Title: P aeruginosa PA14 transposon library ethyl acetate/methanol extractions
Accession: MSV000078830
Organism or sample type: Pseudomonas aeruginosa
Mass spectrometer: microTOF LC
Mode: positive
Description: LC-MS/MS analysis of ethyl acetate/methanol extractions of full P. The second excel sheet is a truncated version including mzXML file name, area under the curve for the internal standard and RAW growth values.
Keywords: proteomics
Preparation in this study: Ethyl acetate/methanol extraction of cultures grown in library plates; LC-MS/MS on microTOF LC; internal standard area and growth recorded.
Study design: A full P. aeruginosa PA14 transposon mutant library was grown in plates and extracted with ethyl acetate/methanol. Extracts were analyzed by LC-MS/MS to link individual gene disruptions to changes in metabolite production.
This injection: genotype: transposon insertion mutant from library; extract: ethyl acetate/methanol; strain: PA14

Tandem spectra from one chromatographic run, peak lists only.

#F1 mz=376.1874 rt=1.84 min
229.155 | 100.0
312.192 | 83.2
239.141 | 57.9
294.179 | 45.9
153.102 | 37.3
86.095 | 22.1
181.090 | 21.9
136.074 | 17.1
230.151 | 16.8
125.070 | 16.6
182.068 | 16.6
267.136 | 14.2
154.106 | 13.0
218.089 | 13.0
201.115 | 12.0
240.145 | 12.0
241.159 | 11.8
266.045 | 11.8
263.105 | 11.5
295.180 | 10.6
110.070 | 10.3
98.097 | 10.1
141.096 | 10.1
167.083 | 9.9
212.196 | 9.9
115.020 | 9.6
221.129 | 8.9
254.101 | 8.9
117.080 | 8.7
211.139 | 8.4
124.106 | 8.2
142.075 | 8.2
157.084 | 8.2
193.128 | 8.2
248.172 | 8.2
217.103 | 7.9

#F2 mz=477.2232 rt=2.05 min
229.155 | 100.0
378.128 | 25.0
151.064 | 23.2
214.055 | 21.8
237.119 | 18.0
249.089 | 13.4
168.067 | 11.9
157.095 | 11.8
238.126 | 11.3
281.078 | 10.5
150.053 | 9.4
230.151 | 8.3
263.064 | 8.2
101.068 | 6.9
155.086 | 6.6
413.242 | 6.4
215.134 | 5.6
217.122 | 5.6
376.174 | 5.1
233.130 | 4.6
242.144 | 4.2
253.076 | 4.2
139.085 | 4.1
379.123 | 4.1
185.088 | 3.9
244.092 | 3.9
336.113 | 3.9
169.068 | 3.8
181.106 | 3.8
313.168 | 3.8
361.185 | 3.8
162.085 | 3.7
314.148 | 3.7
412.093 | 3.7
173.127 | 3.6
216.066 | 3.6

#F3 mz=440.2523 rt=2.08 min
212.104 | 100.0
196.064 | 33.3
229.156 | 24.3
327.167 | 24.3
310.141 | 23.7
213.099 | 21.2
167.081 | 18.9
184.109 | 17.5
211.146 | 17.4
195.073 | 15.9
183.147 | 13.9
230.120 | 13.5
326.200 | 10.4
343.199 | 8.6
197.062 | 8.4
309.157 | 8.4
328.168 | 7.5
172.083 | 6.8
171.075 | 6.5
125.065 | 6.3
116.075 | 6.0
217.124 | 6.0
197.135 | 5.6
274.111 | 5.3
70.063 | 5.1
226.113 | 5.0
311.162 | 5.0
126.067 | 4.8
279.168 | 4.8
214.090 | 4.5
205.125 | 4.3
187.108 | 4.0
152.073 | 3.9
252.074 | 3.8
177.059 | 3.6
280.159 | 3.6

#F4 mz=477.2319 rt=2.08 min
229.153 | 100.0
151.061 | 31.9
378.124 | 21.7
214.052 | 12.3
247.119 | 12.3
157.093 | 7.5
168.065 | 6.5
244.099 | 6.1
101.029 | 5.6
215.113 | 5.5
252.094 | 5.4
102.053 | 5.2
227.094 | 5.2
286.209 | 5.2
357.200 | 5.2
169.092 | 4.9
330.156 | 4.9
171.084 | 4.8
278.125 | 4.8
380.179 | 4.8
211.161 | 4.7
70.056 | 4.5
87.099 | 4.5
255.139 | 4.5
261.150 | 4.5
140.069 | 4.4
291.180 | 4.4
130.063 | 4.2
219.085 | 4.2
110.077 | 4.1
193.093 | 4.1
147.110 | 3.9
230.158 | 3.9
282.140 | 3.9
379.138 | 3.9
461.209 | 3.9

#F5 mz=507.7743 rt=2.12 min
217.120 | 100.0
363.179 | 50.2
314.171 | 40.5
266.126 | 29.9
235.118 | 23.1
474.215 | 20.8
346.154 | 17.4
169.128 | 17.0
295.146 | 16.7
491.231 | 16.3
110.072 | 16.1
213.123 | 15.4
328.201 | 14.7
261.119 | 14.5
345.165 | 14.0
155.094 | 13.8
246.124 | 13.4
315.179 | 13.1
347.155 | 12.9
181.089 | 12.2
136.069 | 12.0
209.095 | 11.3
296.163 | 11.3
327.144 | 11.1
176.080 | 10.9
244.132 | 10.4
292.123 | 10.4
475.231 | 10.4
287.161 | 10.2
391.688 | 9.7
152.081 | 9.3
156.119 | 9.3
197.117 | 9.1
492.226 | 9.1
229.099 | 8.6
337.692 | 8.6

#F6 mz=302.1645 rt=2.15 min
169.132 | 100.0
136.076 | 65.7
233.129 | 63.0
197.126 | 51.2
130.050 | 43.6
227.104 | 36.0
244.125 | 26.4
261.125 | 23.8
70.066 | 22.3
164.071 | 15.1
147.076 | 14.0
108.054 | 13.8
84.043 | 12.4
137.071 | 11.8
98.053 | 11.6
119.054 | 10.9
72.082 | 9.9
115.088 | 9.5
198.130 | 9.1
131.046 | 8.9
100.083 | 8.3
184.086 | 8.3
71.068 | 7.9
245.139 | 7.9
171.142 | 7.8
196.104 | 7.6
172.144 | 7.2
74.054 | 7.0
107.049 | 7.0
140.107 | 6.8
93.045 | 6.6
153.147 | 6.6
199.114 | 6.4
254.081 | 6.4
154.087 | 6.0
165.085 | 6.0

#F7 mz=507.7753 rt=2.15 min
217.117 | 100.0
314.170 | 70.1
474.210 | 60.4
346.153 | 40.5
363.173 | 32.5
328.176 | 30.4
155.095 | 29.4
110.073 | 28.5
266.122 | 26.9
235.120 | 24.9
345.163 | 22.9
246.120 | 22.2
70.067 | 20.5
209.095 | 19.1
473.226 | 18.9
491.235 | 17.8
315.173 | 17.5
218.120 | 16.1
300.142 | 16.1
208.103 | 15.8
237.117 | 14.4
476.253 | 14.4
446.211 | 13.9
191.082 | 12.4
213.125 | 12.2
302.161 | 11.9
328.695 | 11.7
272.137 | 11.3
267.120 | 11.1
339.197 | 11.0
475.215 | 10.8
220.121 | 10.6
364.178 | 10.5
249.100 | 10.3
337.195 | 10.2
219.123 | 9.7

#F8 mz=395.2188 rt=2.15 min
266.127 | 100.0
110.071 | 98.5
217.118 | 86.6
249.101 | 47.8
155.093 | 42.3
248.119 | 30.9
267.127 | 23.8
70.065 | 23.3
221.102 | 20.8
339.203 | 20.5
363.187 | 20.0
245.124 | 18.1
218.132 | 16.8
111.075 | 16.6
199.106 | 15.8
302.161 | 14.4
175.092 | 13.9
195.113 | 12.6
314.171 | 11.4
300.134 | 11.1
213.107 | 10.9
211.152 | 10.2
250.091 | 10.2
328.146 | 10.2
167.081 | 9.7
262.130 | 9.4
329.145 | 9.4
235.121 | 9.2
98.053 | 8.9
156.098 | 8.9
178.116 | 8.9
187.108 | 8.9
206.112 | 8.9
207.120 | 8.9
334.184 | 8.9
157.076 | 8.7

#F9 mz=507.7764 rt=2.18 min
217.118 | 100.0
314.172 | 67.2
266.125 | 32.4
363.177 | 31.2
474.212 | 29.5
346.155 | 28.1
110.070 | 21.0
237.119 | 19.7
345.168 | 19.3
155.094 | 17.2
208.108 | 13.7
218.124 | 13.3
191.084 | 13.0
199.108 | 11.6
300.143 | 11.1
446.209 | 9.8
181.100 | 9.8
235.123 | 9.7
315.175 | 9.6
473.230 | 9.5
195.116 | 8.3
491.231 | 8.3
249.102 | 8.1
246.120 | 8.1
180.107 | 6.8
267.133 | 6.5
342.182 | 6.5
475.210 | 6.3
327.162 | 6.1
84.048 | 6.0
213.124 | 6.0
328.176 | 6.0
318.161 | 5.9
347.159 | 5.9
302.162 | 5.9
456.195 | 5.8

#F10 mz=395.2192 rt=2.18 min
266.125 | 100.0
155.094 | 87.1
110.072 | 66.6
249.096 | 61.4
217.118 | 51.6
70.066 | 20.1
267.124 | 17.9
322.171 | 17.2
130.048 | 14.2
138.064 | 13.5
191.085 | 12.9
328.149 | 12.1
211.136 | 11.9
300.151 | 11.1
183.149 | 10.5
363.172 | 10.5
227.100 | 10.3
360.653 | 10.3
221.099 | 10.1
156.096 | 9.4
222.112 | 9.0
225.136 | 9.0
327.164 | 9.0
250.094 | 8.4
264.136 | 8.4
176.080 | 7.8
86.097 | 7.6
181.098 | 7.6
242.135 | 7.6
195.131 | 7.4
248.113 | 7.2
324.142 | 7.2
126.053 | 7.0
140.069 | 7.0
253.120 | 6.8
339.210 | 6.8

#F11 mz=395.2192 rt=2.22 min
155.092 | 100.0
110.072 | 83.4
217.118 | 74.3
266.125 | 68.3
70.066 | 40.8
249.097 | 32.4
248.113 | 29.0
221.111 | 26.5
183.149 | 22.5
267.130 | 22.3
211.147 | 21.5
229.164 | 16.1
328.144 | 15.3
204.082 | 14.9
185.088 | 14.4
245.116 | 13.4
208.117 | 12.9
339.207 | 12.9
345.174 | 12.6
86.097 | 11.9
199.107 | 11.4
152.108 | 9.7
220.120 | 9.7
176.085 | 9.4
232.094 | 8.9
131.105 | 8.7
226.103 | 8.7
193.093 | 8.4
300.149 | 8.4
314.171 | 8.2
148.086 | 7.9
231.105 | 7.9
234.147 | 7.9
244.131 | 7.9
323.171 | 7.9
114.085 | 7.7

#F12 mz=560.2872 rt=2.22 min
217.120 | 100.0
245.121 | 86.7
231.097 | 41.1
169.097 | 31.7
229.154 | 28.3
316.162 | 23.3
203.107 | 19.3
141.102 | 17.8
392.181 | 12.8
360.186 | 12.2
86.095 | 11.3
253.066 | 10.9
183.150 | 10.4
218.127 | 10.2
240.096 | 9.8
279.136 | 9.8
350.197 | 9.8
282.212 | 9.6
362.678 | 9.4
129.098 | 8.7
158.061 | 8.7
197.132 | 8.3
249.077 | 8.3
489.233 | 8.3
456.744 | 8.0
551.345 | 8.0
211.145 | 7.8
416.180 | 7.8
98.060 | 7.6
286.166 | 7.4
204.104 | 7.2
226.083 | 7.2
268.129 | 7.2
398.185 | 7.2
176.114 | 7.0
181.063 | 7.0

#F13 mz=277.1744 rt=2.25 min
183.148 | 100.0
70.064 | 65.3
211.142 | 60.1
169.133 | 53.0
84.045 | 52.0
130.049 | 50.4
86.096 | 45.2
244.125 | 41.5
147.077 | 27.2
227.102 | 21.0
212.141 | 19.0
71.068 | 18.7
98.060 | 17.5
165.139 | 14.1
184.156 | 14.1
137.074 | 13.9
115.088 | 13.7
264.214 | 11.3
181.132 | 10.5
197.131 | 10.5
148.055 | 9.7
194.123 | 9.7
177.793 | 9.1
72.082 | 8.9
246.138 | 8.9
142.113 | 8.3
167.153 | 7.5
213.147 | 7.1
151.119 | 6.7
199.136 | 6.7
205.116 | 6.7
190.093 | 6.5
170.136 | 6.1
131.053 | 6.0
155.157 | 6.0
120.082 | 5.8

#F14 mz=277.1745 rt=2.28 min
183.149 | 100.0
70.065 | 62.2
84.045 | 51.7
86.096 | 49.1
211.145 | 43.6
147.073 | 40.2
98.060 | 37.6
169.132 | 36.0
130.052 | 23.0
227.105 | 21.9
115.088 | 21.2
153.100 | 17.7
184.154 | 16.5
212.149 | 15.9
126.055 | 14.9
151.124 | 14.9
152.084 | 13.8
101.068 | 12.0
244.126 | 12.0
264.200 | 11.7
185.151 | 10.7
265.196 | 10.4
267.868 | 10.4
148.075 | 9.1
194.136 | 9.1
195.086 | 9.1
137.063 | 8.9
197.132 | 8.9
229.152 | 8.9
239.129 | 7.8
188.068 | 7.6
142.052 | 7.3
213.154 | 7.3
116.089 | 6.8
194.033 | 6.8
214.151 | 6.8

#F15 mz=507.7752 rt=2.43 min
217.117 | 100.0
314.170 | 50.2
266.127 | 31.1
474.208 | 27.5
363.181 | 24.0
346.150 | 22.7
181.098 | 21.9
345.172 | 18.4
473.227 | 16.9
246.117 | 15.4
255.113 | 15.0
110.071 | 14.9
191.087 | 13.9
153.100 | 13.7
249.100 | 13.2
208.109 | 12.4
182.101 | 12.2
392.164 | 11.4
328.684 | 11.2
491.235 | 10.7
237.118 | 10.5
295.152 | 10.5
287.169 | 10.4
328.173 | 10.4
475.204 | 10.4
227.111 | 10.2
315.172 | 10.2
218.119 | 9.9
116.073 | 9.4
329.171 | 9.4
364.184 | 9.2
213.120 | 8.9
300.137 | 8.9
267.117 | 8.3
299.163 | 8.3
159.093 | 8.0

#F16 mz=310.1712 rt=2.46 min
244.166 | 100.0
217.134 | 47.7
120.083 | 30.4
70.065 | 25.6
147.112 | 25.3
130.085 | 17.5
104.052 | 15.5
300.171 | 15.4
84.080 | 15.2
227.141 | 12.8
226.157 | 12.5
245.162 | 11.2
129.103 | 10.5
246.168 | 8.1
301.186 | 5.4
164.095 | 4.5
98.056 | 4.3
110.077 | 4.2
116.068 | 4.2
151.095 | 4.1
202.106 | 4.1
182.102 | 3.9
93.075 | 3.8
235.114 | 3.7
209.140 | 3.6
117.073 | 3.4
153.095 | 3.4
175.115 | 3.4
233.154 | 3.4
131.097 | 3.3
223.085 | 3.1

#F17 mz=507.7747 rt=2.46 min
217.120 | 100.0
314.174 | 82.9
363.179 | 37.7
346.157 | 36.7
266.124 | 26.4
345.171 | 20.1
70.065 | 19.1
328.166 | 18.5
191.084 | 18.1
474.217 | 17.6
213.128 | 15.8
315.184 | 15.6
237.119 | 14.5
473.231 | 14.0
181.092 | 13.0
327.162 | 12.4
110.073 | 11.9
347.158 | 11.7
300.142 | 11.4
201.119 | 10.4
310.175 | 10.4
328.682 | 10.4
187.075 | 10.0
413.220 | 10.0
446.214 | 10.0
231.096 | 9.9
302.153 | 9.7
491.243 | 9.7
286.144 | 9.4
167.109 | 9.2
155.085 | 8.9
180.112 | 8.9
364.176 | 8.9
225.133 | 8.6
246.124 | 8.6
475.204 | 8.6

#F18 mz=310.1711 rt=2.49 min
244.167 | 100.0
217.132 | 67.4
147.114 | 57.1
120.083 | 38.1
70.066 | 35.3
84.081 | 28.8
226.153 | 28.0
104.051 | 21.9
130.086 | 15.2
227.150 | 13.5
245.153 | 12.7
300.173 | 11.1
301.172 | 10.9
121.086 | 9.6
203.113 | 8.7
209.127 | 8.7
263.135 | 7.4
129.100 | 6.8
181.104 | 6.8
153.101 | 5.9
125.069 | 5.6
219.142 | 5.3
218.146 | 5.1
86.061 | 4.6
98.064 | 4.6
158.105 | 4.6
101.107 | 4.3
201.103 | 4.2
213.023 | 3.8
226.909 | 3.8
294.134 | 3.8
228.142 | 3.7
245.928 | 3.7
72.065 | 3.4
115.118 | 3.4
124.078 | 3.4

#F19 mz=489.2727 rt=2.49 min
233.130 | 100.0
211.143 | 93.1
261.124 | 78.7
183.149 | 76.1
279.135 | 69.7
136.075 | 33.4
376.186 | 27.2
70.065 | 23.7
263.138 | 22.6
374.204 | 17.3
116.071 | 16.7
234.132 | 16.3
212.148 | 16.2
262.129 | 14.1
346.216 | 7.1
120.078 | 6.6
489.271 | 6.5
184.154 | 6.4
245.138 | 6.4
280.139 | 5.1
377.181 | 5.1
392.216 | 4.8
217.137 | 4.7
98.059 | 4.5
229.128 | 4.3
86.095 | 3.7
227.098 | 3.5
235.117 | 3.5
137.072 | 3.3
213.150 | 3.2
326.207 | 3.1

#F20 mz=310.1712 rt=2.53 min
244.167 | 100.0
217.131 | 59.4
147.112 | 56.4
70.066 | 41.6
120.083 | 40.4
130.086 | 38.6
84.081 | 27.6
104.052 | 20.8
226.155 | 14.6
218.142 | 14.5
300.170 | 13.6
129.100 | 11.5
245.140 | 8.2
128.071 | 7.8
209.131 | 7.4
301.170 | 7.4
148.113 | 6.0
131.093 | 4.9
246.177 | 4.3
175.109 | 4.0
227.150 | 3.8
71.071 | 3.6
125.074 | 3.6
98.066 | 3.5
195.073 | 3.3
101.109 | 3.1
201.107 | 3.1
153.098 | 3.1
216.107 | 3.1

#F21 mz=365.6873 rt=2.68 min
244.165 | 100.0
167.083 | 82.0
218.137 | 27.5
120.081 | 26.1
217.137 | 25.8
70.067 | 20.7
130.080 | 20.7
226.159 | 20.7
147.112 | 20.0
104.050 | 19.0
227.140 | 17.3
160.046 | 12.5
163.989 | 12.5
140.092 | 12.2
139.090 | 11.9
94.062 | 11.2
170.049 | 11.2
245.159 | 11.2
81.028 | 10.8
84.080 | 10.8
107.023 | 10.5
195.073 | 10.2
215.118 | 10.2
219.142 | 9.8
314.175 | 9.5
110.071 | 9.2
256.165 | 9.2
98.060 | 8.8
246.138 | 8.8
131.105 | 8.1
264.129 | 8.1
317.142 | 8.1
201.147 | 7.8
320.203 | 7.5
122.063 | 7.1
168.088 | 6.8

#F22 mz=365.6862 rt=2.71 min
244.164 | 100.0
167.083 | 57.9
147.114 | 29.8
217.133 | 26.1
104.056 | 21.4
120.085 | 19.7
70.067 | 18.4
84.080 | 18.1
227.153 | 16.7
341.121 | 16.4
84.039 | 14.7
71.057 | 14.1
115.088 | 14.1
122.063 | 13.0
223.085 | 12.7
238.115 | 12.0
94.062 | 11.7
113.073 | 11.7
190.043 | 11.7
185.108 | 11.4
123.065 | 10.4
168.083 | 10.4
209.051 | 10.4
344.153 | 10.0
199.123 | 9.7
209.125 | 9.7
230.166 | 9.7
308.204 | 9.7
226.159 | 9.4
245.129 | 9.4
130.083 | 9.0
224.181 | 9.0
263.018 | 8.7
152.076 | 8.4
100.045 | 8.0
144.096 | 8.0

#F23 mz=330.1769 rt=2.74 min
217.134 | 100.0
298.150 | 70.7
169.098 | 69.4
270.159 | 65.0
141.104 | 53.6
183.114 | 36.0
245.126 | 33.8
152.088 | 30.9
199.111 | 30.0
123.088 | 24.9
120.083 | 21.8
142.105 | 20.2
218.139 | 19.9
247.103 | 19.2
137.068 | 18.9
84.046 | 16.4
225.107 | 15.1
181.091 | 14.5
107.062 | 13.6
312.122 | 13.6
227.114 | 12.9
70.066 | 12.6
215.094 | 12.0
170.097 | 11.7
172.106 | 11.7
82.064 | 11.0
98.060 | 10.7
300.160 | 10.7
125.081 | 10.4
151.084 | 10.4
102.044 | 10.1
200.120 | 9.8
201.137 | 9.8
114.058 | 9.5
171.100 | 9.5
174.039 | 9.5

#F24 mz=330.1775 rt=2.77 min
298.158 | 100.0
217.137 | 81.0
169.098 | 68.7
141.101 | 57.4
70.067 | 53.8
270.163 | 36.5
199.110 | 35.8
120.081 | 34.7
245.128 | 33.9
72.081 | 33.7
183.109 | 33.7
227.099 | 27.4
152.097 | 19.3
299.155 | 18.3
229.118 | 16.2
218.136 | 15.4
272.168 | 14.9
182.054 | 14.6
228.107 | 13.3
84.045 | 12.3
271.165 | 11.0
173.082 | 10.4
184.082 | 9.4
82.064 | 9.1
86.096 | 9.1
243.153 | 9.1
284.345 | 9.1
266.128 | 8.6
201.146 | 8.4
121.095 | 8.1
167.064 | 8.1
229.026 | 8.1
118.086 | 7.8
137.073 | 7.8
154.063 | 7.8
190.033 | 7.8

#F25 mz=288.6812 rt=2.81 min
110.070 | 100.0
223.152 | 49.7
178.134 | 41.1
251.150 | 19.3
70.069 | 13.8
172.060 | 12.6
183.153 | 11.5
202.105 | 11.2
86.091 | 10.3
151.126 | 10.3
93.044 | 10.1
116.075 | 10.1
187.099 | 10.1
246.178 | 10.1
216.057 | 9.2
129.069 | 8.9
185.077 | 8.3
142.052 | 8.0
222.162 | 7.5
155.079 | 7.2
180.146 | 7.2
193.128 | 6.9
286.186 | 6.9
284.195 | 6.3
111.076 | 6.0
153.076 | 6.0
271.184 | 6.0
115.088 | 5.7
128.115 | 5.7
144.049 | 5.7
205.116 | 5.7
224.165 | 4.9

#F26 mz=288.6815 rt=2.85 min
110.071 | 100.0
223.157 | 90.7
178.131 | 72.7
83.062 | 29.9
70.065 | 27.6
111.076 | 24.4
93.044 | 22.7
251.143 | 20.3
206.128 | 19.8
86.094 | 19.5
224.151 | 13.7
270.177 | 11.9
122.070 | 10.2
286.156 | 9.9
131.046 | 9.6
202.105 | 9.6
183.144 | 9.3
207.133 | 9.3
156.092 | 9.0
138.062 | 8.7
243.117 | 8.4
95.055 | 8.1
216.132 | 8.1
271.184 | 8.1
159.072 | 7.8
132.084 | 7.6
254.152 | 7.6
84.080 | 7.3
116.068 | 7.3
88.953 | 7.0
120.047 | 7.0
167.163 | 7.0
179.144 | 6.7
203.121 | 6.7
231.172 | 6.7
252.154 | 6.7

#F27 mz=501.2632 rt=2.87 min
230.114 | 100.0
337.225 | 40.7
213.087 | 36.5
155.083 | 24.6
183.149 | 24.4
217.135 | 21.4
261.125 | 19.3
252.135 | 19.2
245.126 | 16.5
233.129 | 14.0
240.173 | 13.0
136.075 | 11.2
338.229 | 9.4
231.118 | 9.3
204.139 | 8.8
301.187 | 8.7
246.129 | 7.9
70.064 | 7.6
365.215 | 7.3
127.088 | 6.8
214.092 | 6.0
86.097 | 5.6
399.199 | 5.5
329.192 | 5.2
390.179 | 5.2
262.128 | 5.0
133.061 | 4.7
484.288 | 4.7
290.152 | 4.5
239.124 | 4.4
363.174 | 4.4
224.146 | 4.3
476.244 | 4.2
71.066 | 4.1
269.156 | 4.1
257.126 | 4.0

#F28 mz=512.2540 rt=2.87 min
136.076 | 100.0
217.132 | 66.9
230.111 | 42.7
120.082 | 40.6
233.136 | 30.4
261.125 | 30.0
359.206 | 29.7
502.275 | 29.3
147.043 | 22.2
506.275 | 22.2
119.046 | 21.8
229.161 | 19.1
218.132 | 17.7
219.916 | 17.7
373.231 | 17.4
445.197 | 17.4
292.132 | 16.4
430.240 | 14.7
406.213 | 14.3
183.149 | 14.0
472.210 | 14.0
360.219 | 13.6
405.208 | 13.6
385.193 | 13.3
422.213 | 13.3
173.124 | 12.6
342.169 | 12.6
374.216 | 12.6
394.696 | 12.6
195.072 | 12.3
202.105 | 12.3
273.132 | 12.3
388.251 | 12.3
283.175 | 11.9
357.234 | 11.9
416.140 | 11.9

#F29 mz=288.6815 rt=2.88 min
223.155 | 100.0
178.135 | 95.5
110.073 | 65.3
251.156 | 17.1
86.097 | 14.3
116.071 | 13.5
224.160 | 13.1
70.064 | 11.6
144.103 | 8.8
111.076 | 8.3
245.123 | 8.1
159.072 | 7.8
184.172 | 7.6
202.105 | 7.6
95.057 | 7.4
71.068 | 6.7
84.083 | 6.7
193.145 | 6.7
136.077 | 6.4
232.055 | 6.4
259.145 | 6.2
270.181 | 6.2
206.121 | 5.9
225.155 | 5.9
234.128 | 5.9
117.070 | 5.7
167.089 | 5.7
188.120 | 5.7
137.067 | 5.5
156.071 | 5.5
179.135 | 5.5
220.143 | 5.2
252.158 | 5.2
151.126 | 5.0
207.129 | 5.0
254.192 | 5.0

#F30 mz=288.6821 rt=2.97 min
110.071 | 100.0
223.155 | 36.9
178.135 | 34.2
251.150 | 13.3
116.073 | 10.1
83.060 | 9.7
70.065 | 8.4
179.142 | 8.2
111.076 | 4.9
181.108 | 4.6
206.136 | 4.6
95.064 | 4.2
224.158 | 3.9
252.154 | 3.8
86.088 | 3.2
124.028 | 3.1
193.131 | 3.1

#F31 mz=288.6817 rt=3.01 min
110.073 | 100.0
223.156 | 95.0
178.136 | 92.6
251.152 | 23.0
116.070 | 19.0
86.097 | 14.6
111.072 | 13.2
224.153 | 12.2
83.060 | 10.8
234.131 | 10.6
179.140 | 9.3
95.066 | 8.1
185.124 | 6.9
206.136 | 6.7
147.080 | 6.5
151.127 | 6.5
201.083 | 6.5
164.069 | 5.5
190.131 | 5.5
206.937 | 5.5
134.942 | 5.3
162.101 | 5.3
183.153 | 5.3
186.081 | 5.3
233.140 | 5.1
93.045 | 5.0
183.090 | 5.0
160.078 | 4.8
252.150 | 4.5
274.206 | 4.5
156.119 | 4.3
159.064 | 4.3
257.087 | 4.3
121.041 | 4.1
193.137 | 4.1
212.141 | 4.1

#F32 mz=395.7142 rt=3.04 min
217.136 | 100.0
136.075 | 89.8
261.123 | 59.4
245.128 | 58.0
120.080 | 50.1
218.139 | 44.3
233.128 | 42.0
70.064 | 33.0
229.152 | 27.2
155.081 | 22.9
119.047 | 20.9
197.137 | 17.1
303.148 | 16.2
290.143 | 15.9
318.151 | 15.9
273.117 | 15.4
222.105 | 13.0
224.142 | 13.0
216.105 | 12.5
285.863 | 12.2
127.084 | 11.6
189.136 | 11.0
258.141 | 10.7
108.054 | 10.1
246.126 | 10.1
299.107 | 10.1
348.090 | 10.1
154.093 | 9.9
239.107 | 9.9
137.067 | 9.6
158.100 | 9.6
255.149 | 9.3
285.142 | 9.3
195.090 | 9.0
389.207 | 9.0
262.119 | 8.7

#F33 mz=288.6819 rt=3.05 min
110.072 | 100.0
223.155 | 82.2
178.135 | 69.9
251.148 | 30.2
116.070 | 18.9
70.065 | 14.8
111.076 | 13.9
95.058 | 12.8
179.134 | 10.4
93.046 | 9.1
224.161 | 8.5
164.089 | 7.9
234.128 | 7.2
206.126 | 5.3
172.086 | 5.0
217.042 | 5.0
123.054 | 4.7
83.060 | 4.6
165.101 | 4.6
193.128 | 4.6
138.069 | 4.5
86.097 | 4.2
96.063 | 4.2
166.052 | 4.2
183.144 | 4.2
215.009 | 4.0
235.146 | 4.0
180.138 | 3.9
211.143 | 3.9
270.181 | 3.9
198.100 | 3.8
159.072 | 3.6
122.077 | 3.5
135.075 | 3.5
248.041 | 3.5
157.068 | 3.3

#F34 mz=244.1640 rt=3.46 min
172.076 | 100.0
159.066 | 56.6
242.165 | 44.0
184.075 | 35.2
213.107 | 29.6
185.088 | 27.0
130.067 | 26.4
211.093 | 22.6
162.056 | 22.0
217.099 | 20.1
145.056 | 19.5
158.052 | 17.0
173.074 | 17.0
203.085 | 17.0
133.045 | 15.7
117.073 | 15.1
144.047 | 15.1
175.067 | 15.1
196.089 | 15.1
225.107 | 15.1
176.072 | 13.2
186.046 | 11.9

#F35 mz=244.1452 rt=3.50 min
172.078 | 100.0
159.069 | 73.8
158.053 | 46.6
184.074 | 45.2
160.069 | 36.9
162.052 | 36.9
147.063 | 34.5
175.064 | 32.0
176.068 | 29.6
174.053 | 28.7
216.095 | 27.2
186.086 | 19.4
198.174 | 16.5
187.064 | 15.1
201.110 | 15.1
197.126 | 14.6
199.096 | 14.6
224.286 | 14.6
183.076 | 14.1
146.069 | 13.1
224.104 | 13.1
95.016 | 12.1
180.078 | 12.1
185.080 | 11.2
225.117 | 11.2
129.069 | 10.7
133.046 | 10.2
173.082 | 10.2
198.097 | 10.2
130.063 | 9.2

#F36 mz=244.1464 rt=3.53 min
159.069 | 100.0
172.077 | 73.7
175.058 | 29.5
154.063 | 23.2
242.158 | 23.2
147.066 | 22.8
186.086 | 22.3
173.085 | 21.0
185.079 | 20.1
198.097 | 17.0
212.110 | 16.5
158.059 | 15.6
184.076 | 15.6
188.074 | 15.2
211.093 | 13.8
160.075 | 12.9
199.092 | 12.9
70.061 | 12.5
105.040 | 12.1
162.048 | 12.1
183.067 | 12.1
226.122 | 11.6
174.083 | 11.2
213.116 | 10.7
146.061 | 10.3
168.079 | 9.4
132.091 | 8.5

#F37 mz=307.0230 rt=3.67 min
219.988 | 100.0
203.028 | 63.1
261.014 | 47.1
286.175 | 38.8
263.009 | 21.6
229.050 | 20.2
143.973 | 17.5
120.050 | 15.5
262.021 | 14.1
204.035 | 13.9
287.174 | 13.3
141.976 | 12.5
192.110 | 11.6
100.950 | 10.5
158.068 | 9.1
160.084 | 8.0
205.029 | 8.0
148.024 | 7.8
183.075 | 7.2
305.190 | 7.2
222.021 | 6.9
244.909 | 6.6
300.973 | 6.6
174.056 | 6.1
175.033 | 6.1
198.102 | 6.1
219.009 | 6.1
221.004 | 6.1
163.964 | 5.8
234.167 | 5.8
176.068 | 5.5
216.104 | 5.3
258.212 | 5.3
304.194 | 5.3

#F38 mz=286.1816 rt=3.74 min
286.181 | 100.0
184.075 | 57.4
159.065 | 51.7
270.186 | 35.2
198.090 | 32.5
199.098 | 28.5
175.063 | 26.5
162.054 | 19.8
173.086 | 19.1
172.073 | 18.1
120.085 | 16.8
160.076 | 16.1
147.066 | 14.4
185.078 | 13.4
158.056 | 12.4
263.121 | 11.7
166.068 | 11.4
132.047 | 10.7
107.068 | 10.4
200.101 | 10.4
244.171 | 10.4
144.042 | 10.1
202.087 | 9.7
240.134 | 9.4
168.087 | 9.1
155.083 | 8.7
191.039 | 8.7
97.077 | 8.1
252.042 | 7.7
129.069 | 7.4
144.095 | 7.4
176.071 | 7.4
186.066 | 7.4
174.056 | 7.0
239.128 | 7.0
201.078 | 6.0

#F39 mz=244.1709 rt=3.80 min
244.170 | 100.0
159.069 | 45.7
172.077 | 17.1
184.076 | 16.4
160.069 | 12.0
242.154 | 10.1
185.086 | 7.6
173.084 | 6.9
175.068 | 6.9
198.084 | 4.8
158.063 | 3.9
162.053 | 3.8
186.082 | 3.3
161.080 | 2.1
91.051 | 2.1
200.075 | 2.1
174.080 | 2.0
147.072 | 1.8
188.077 | 1.7
209.069 | 1.5
228.139 | 1.5

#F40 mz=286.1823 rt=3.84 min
270.187 | 100.0
159.066 | 55.2
184.074 | 36.3
286.182 | 36.3
198.090 | 25.8
175.060 | 18.6
199.097 | 13.8
162.053 | 12.9
185.085 | 11.5
174.058 | 11.0
146.058 | 10.6
160.073 | 10.6
176.069 | 10.3
186.082 | 10.1
183.068 | 8.8
202.088 | 8.0
158.056 | 7.9
172.079 | 7.1
188.074 | 6.8
212.109 | 6.5
254.162 | 6.2
226.121 | 5.5
284.189 | 5.4
132.040 | 5.0
147.064 | 4.4
177.074 | 4.4
271.190 | 4.4
200.110 | 3.7
201.073 | 3.7
173.078 | 3.6
145.053 | 3.5
163.059 | 3.5
182.093 | 3.5
156.083 | 3.2
178.048 | 3.2
244.161 | 3.2
